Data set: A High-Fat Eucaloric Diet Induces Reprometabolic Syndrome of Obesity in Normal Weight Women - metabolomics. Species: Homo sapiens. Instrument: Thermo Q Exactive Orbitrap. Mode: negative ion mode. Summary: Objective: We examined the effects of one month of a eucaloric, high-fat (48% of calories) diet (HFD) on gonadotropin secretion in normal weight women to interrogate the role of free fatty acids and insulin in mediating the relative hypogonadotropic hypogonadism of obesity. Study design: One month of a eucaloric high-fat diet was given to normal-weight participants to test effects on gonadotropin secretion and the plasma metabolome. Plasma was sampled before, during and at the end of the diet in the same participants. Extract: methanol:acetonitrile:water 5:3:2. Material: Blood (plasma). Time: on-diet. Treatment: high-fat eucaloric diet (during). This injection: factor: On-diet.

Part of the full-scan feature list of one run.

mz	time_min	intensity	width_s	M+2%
88.987	4.14	2.1e5	14	-
163.050	4.14	3.8e4	14	-
92.013	4.14	2.8e4	11	-
130.956	4.14	2.6e4	5	-
76.969	4.15	3.2e5	26	-
154.061	4.15	1.5e5	27	-
167.057	4.15	4.8e4	24	-
108.044	4.15	4.7e4	28	-
99.007	4.15	2.9e4	3	-
244.084	4.15	2.4e4	5	-
161.893	4.16	3.4e5	26	-
164.895	4.16	3.3e5	27	-
158.892	4.16	3.3e5	27	-
337.797	4.16	1.3e5	14	-
236.870	4.16	1.2e5	27	-
94.028	4.16	1.1e5	18	-
112.039	4.16	1.1e5	24	-
334.798	4.16	1.0e5	14	-
191.019	4.16	9.9e4	27	-
137.054	4.16	5.3e4	22	-
132.019	4.16	5.1e4	13	-
177.041	4.16	4.0e4	25	-
168.910	4.16	3.7e4	12	-
170.978	4.16	3.1e4	11	-
206.068	4.16	2.9e4	14	-
152.915	4.16	2.8e4	3	-
340.796	4.16	1.9e5	14	-
147.030	4.16	5.4e4	16	-
196.905	4.16	5.1e4	13	-
219.088	4.16	4.3e4	20	-
213.078	4.16	3.0e4	10	-
184.072	4.16	2.9e4	20	-
146.046	4.17	3.0e4	10	-
136.039	4.17	2.4e4	8	-
108.027	4.18	3.1e4	16	-
234.872	4.19	2.0e5	30	-
139.050	4.19	1.9e5	26	-
135.019	4.19	1.1e5	24	-
135.030	4.19	8.8e4	19	-
181.072	4.19	4.4e4	22	-
176.057	4.19	3.6e4	18	-
167.045	4.19	3.6e4	30	-
246.888	4.19	3.4e4	12	-
182.961	4.19	2.6e4	13	-
178.932	4.19	2.2e4	3	-
240.871	4.19	3.1e5	27	-
236.992	4.19	3.0e5	29	-
237.871	4.19	2.3e5	27	-
272.959	4.19	4.0e4	10	-
189.041	4.19	2.8e4	13	-
138.909	4.19	2.6e4	3	-
195.088	4.19	2.5e4	8	-
101.932	4.19	2.0e4	4	-
126.038	4.19	2.0e4	2	-
145.086	4.20	2.0e4	3	-
84.019	4.20	8.6e4	17	-
247.886	4.20	2.5e4	3	-
99.044	4.20	2.1e4	4	-
106.043	4.20	2.0e4	4	-
221.068	4.21	3.2e4	14	-
215.914	4.21	2.1e4	6	-
121.003	4.22	2.7e4	16	-
184.903	4.22	2.0e4	12	-
209.961	4.22	7.4e4	11	-
124.039	4.22	6.4e4	20	-
237.992	4.22	5.0e4	13	-
258.943	4.22	3.3e4	7	-
192.041	4.22	1.7e4	6	-
152.046	4.23	1.9e5	23	-
119.024	4.23	1.8e5	24	-
240.933	4.23	1.6e5	30	-
180.965	4.23	1.3e5	12	-
194.981	4.23	1.0e5	14	-
144.998	4.23	1.0e5	14	-
210.958	4.23	9.1e4	29	-
223.977	4.23	8.7e4	28	-
159.014	4.23	8.3e4	17	-
165.041	4.23	4.8e4	23	-
123.038	4.23	4.0e4	33	-
218.068	4.23	3.1e4	13	-
241.933	4.23	3.1e4	12	-
196.977	4.23	3.1e4	9	-
156.908	4.23	2.9e4	7	-
256.946	4.23	2.8e4	11	-
197.067	4.23	2.6e4	13	-
230.909	4.23	2.6e4	6	-
111.038	4.23	2.3e4	5	-
123.066	4.23	2.2e4	3	-
130.050	4.23	2.1e4	3	-
129.003	4.23	2.0e4	4	-
140.045	4.24	2.4e5	24	-
98.035	4.24	1.7e5	23	-
174.991	4.24	1.3e5	30	-
134.959	4.24	1.0e5	12	-
130.982	4.24	7.4e4	10	-
152.970	4.24	6.4e4	12	-
162.954	4.24	6.4e4	7	-
149.035	4.24	6.1e4	19	-
182.056	4.24	5.9e4	21	-
94.003	4.24	5.8e4	13	-
238.990	4.24	5.7e4	11	-
194.057	4.24	4.6e4	21	-
140.034	4.24	3.5e4	21	-
96.027	4.24	2.7e4	15	-
153.041	4.24	2.3e4	18	-
183.077	4.24	2.1e4	13	-
207.052	4.24	1.7e4	3	-
84.021	4.24	4.4e4	25	-
178.073	4.24	1.8e4	4	-
122.024	4.25	4.4e4	33	-
230.948	4.25	2.8e4	14	-
158.056	4.25	2.1e4	3	-
239.871	4.25	1.3e5	31	-
254.949	4.25	1.3e5	28	-
224.974	4.25	1.0e5	15	-
169.061	4.25	1.0e5	25	-
116.924	4.25	8.9e4	16	-
242.930	4.25	4.5e4	13	-
150.889	4.25	3.2e4	13	-
198.919	4.25	2.8e4	8	-
116.961	4.25	2.5e4	15	-
255.949	4.25	2.4e4	8	-
125.928	4.25	2.3e4	16	-
300.900	4.25	1.9e4	3	-
208.072	4.26	3.5e4	14	-
114.055	4.26	2.1e4	3	-
131.045	4.27	3.5e4	7	-
155.056	4.27	1.9e4	17	-
258.923	4.27	1.7e4	4	-
276.879	4.28	2.5e4	9	-
253.988	4.30	1.6e4	2	-
134.896	4.32	2.2e4	5	-
316.779	4.33	2.6e4	9	-
256.866	4.33	2.4e4	21	-
233.867	4.33	2.1e4	6	-
134.046	4.33	2.0e4	7	-
232.869	4.33	2.0e4	4	-
160.976	4.33	1.2e5	35	-
132.981	4.33	4.0e4	24	-
149.936	4.33	1.8e4	2	-
122.043	4.33	1.7e4	6	-
207.052	4.34	2.1e4	8	-
198.919	4.35	1.6e4	5	-
143.035	4.35	1.5e4	3	-
203.990	4.35	2.7e4	12	-
144.040	4.35	2.6e4	17	-
189.041	4.35	1.7e4	4	-
115.002	4.35	1.7e4	4	-
90.970	4.36	2.6e4	7	-
218.006	4.36	2.6e4	18	-
146.960	4.37	1.2e5	23	-
117.931	4.37	2.5e4	7	-
256.910	4.37	2.1e4	21	-
198.905	4.37	1.8e4	8	-
269.983	4.37	1.6e4	12	-
260.818	4.37	1.6e4	10	-
116.940	4.37	1.5e4	3	-
118.965	4.37	5.1e4	23	-
116.893	4.37	2.3e4	12	-
116.914	4.37	2.2e4	3	-
200.880	4.37	1.9e4	8	-
312.899	4.37	1.6e4	2	-
262.819	4.38	2.6e4	12	-
256.847	4.38	2.3e4	9	-
101.932	4.38	1.6e4	6	-
260.902	4.38	2.2e4	10	-
172.997	4.38	1.9e4	4	-
307.908	4.39	1.8e4	2	-
161.012	4.39	1.5e4	9	-
178.932	4.40	2.6e4	16	-
185.154	4.40	1.6e4	7	-
224.938	4.40	6.2e4	19	-
238.954	4.40	6.0e4	22	-
172.885	4.40	2.9e4	15	-
168.948	4.40	2.6e4	31	-
241.870	4.40	2.2e4	7	-
189.975	4.40	1.8e4	12	-
258.923	4.40	1.8e4	15	-
270.926	4.40	1.6e4	2	-
259.819	4.40	1.6e4	6	-
196.943	4.43	3.2e4	28	-
139.943	4.43	2.2e4	10	-
109.014	4.46	1.7e4	16	-
198.052	4.46	1.6e4	32	-
197.067	4.50	1.6e4	10	-
131.081	4.50	1.6e4	8	-
117.931	4.50	1.6e4	6	-
118.926	4.53	2.7e5	5	-
150.937	4.53	3.9e4	29	-
252.970	4.53	2.5e4	2	-
272.861	4.53	2.2e4	4	-
150.889	4.53	1.9e4	6	-
186.051	4.53	1.7e4	9	-
151.014	4.53	1.7e4	13	-
185.056	4.53	1.6e4	21	-
134.896	4.53	1.6e4	4	-
125.054	4.53	1.6e4	11	-
172.997	4.64	1.9e4	13	-
115.002	4.65	2.1e4	21	-
118.926	4.65	2.4e5	12	-
94.983	4.65	3.0e4	3	-
122.035	4.72	2.5e5	5	-
118.926	4.78	2.2e5	3	-
118.926	4.85	2.5e5	6	-
118.926	4.92	2.0e5	2	-
